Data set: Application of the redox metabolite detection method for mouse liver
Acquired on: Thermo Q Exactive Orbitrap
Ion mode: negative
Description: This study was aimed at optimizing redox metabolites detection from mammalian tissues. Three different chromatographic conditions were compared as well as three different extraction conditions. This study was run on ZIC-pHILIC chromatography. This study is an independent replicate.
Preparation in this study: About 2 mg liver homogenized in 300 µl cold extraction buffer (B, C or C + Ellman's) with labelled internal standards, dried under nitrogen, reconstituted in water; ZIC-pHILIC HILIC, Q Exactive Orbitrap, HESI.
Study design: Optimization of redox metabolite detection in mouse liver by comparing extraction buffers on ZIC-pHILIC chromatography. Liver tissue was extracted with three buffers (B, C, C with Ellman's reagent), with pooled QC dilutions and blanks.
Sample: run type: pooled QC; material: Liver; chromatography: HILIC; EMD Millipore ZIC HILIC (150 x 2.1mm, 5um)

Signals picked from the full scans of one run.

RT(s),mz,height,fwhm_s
535,514.019,3.7e4,4
535,276.987,3.4e4,7
537,197.007,3.4e5,25
537,385.063,3.4e5,22
537,365.037,2.9e5,13
537,130.062,1.6e5,13
537,441.181,1.5e5,18
537,79.957,1.3e5,6
537,242.080,1.2e5,13
537,357.027,1.1e5,4
537,328.117,8.3e4,10
537,334.071,6.5e4,4
537,374.054,5.8e4,4
537,506.096,5.5e4,6
537,235.121,5.4e4,4
537,362.049,5.1e4,4
537,520.036,5.0e4,9
537,547.092,4.8e4,4
537,436.159,4.4e4,9
538,570.998,3.2e5,3
538,353.062,3.3e5,18
538,350.049,1.4e5,16
538,678.139,1.4e5,18
538,501.217,1.3e5,17
538,234.992,1.3e5,9
538,161.009,1.1e5,21
538,321.014,8.9e4,9
538,124.040,8.0e4,9
538,272.999,8.0e4,4
538,297.153,7.5e4,6
538,603.159,7.3e4,4
538,538.083,6.2e4,4
538,267.233,5.8e4,4
538,603.084,5.7e4,10
538,618.070,5.5e4,13
538,463.001,5.4e4,4
538,608.161,5.0e4,13
540,121.030,3.7e5,140
540,524.093,1.6e5,13
540,197.022,1.4e5,10
540,493.053,1.2e5,16
540,404.114,1.2e5,7
540,375.003,6.6e4,12
540,393.014,6.3e4,4
540,488.204,5.8e4,4
541,209.030,3.9e5,37
541,381.111,3.8e5,12
541,348.061,3.7e5,14
541,361.048,3.4e5,14
541,79.957,2.9e5,6
541,253.002,2.5e5,18
541,256.096,2.4e5,12
541,201.021,1.9e5,7
541,90.028,1.7e5,6
541,393.049,1.5e5,23
541,264.161,1.2e5,4
541,353.096,1.2e5,13
541,581.102,8.7e4,4
541,437.020,8.7e4,13
541,447.023,7.3e4,6
541,436.024,7.2e4,6
541,521.080,7.1e4,7
541,324.017,6.4e4,4
543,260.993,3.2e5,4
543,519.980,2.3e5,4
543,364.991,1.9e5,4
543,157.014,1.2e5,13
543,304.070,1.1e5,18
543,487.201,1.1e5,16
543,426.938,1.1e5,3
543,526.120,8.5e4,6
543,515.232,7.3e4,17
543,368.038,6.7e4,7
544,557.144,7.3e4,12
544,679.141,2.9e4,18
544,124.003,3.8e5,10
544,187.008,1.8e5,19
544,323.025,8.0e4,9
544,354.064,5.4e4,4
545,473.066,1.6e5,9
545,346.074,4.2e4,15
546,693.123,2.4e5,11
546,73.029,2.4e5,40
546,114.028,1.9e5,37
546,544.069,1.7e5,13
546,346.078,1.4e5,11
546,130.023,1.2e5,6
546,228.081,1.1e5,6
546,267.233,7.3e4,4
546,530.073,7.2e4,7
546,357.027,6.9e4,4
547,83.014,2.9e5,30
547,112.988,2.4e5,6
547,125.024,2.2e5,30
547,721.103,2.0e5,9
547,624.069,2.0e5,13
547,86.001,1.7e5,16
547,596.086,1.5e5,10
547,407.013,1.5e5,12
547,391.033,9.1e4,7
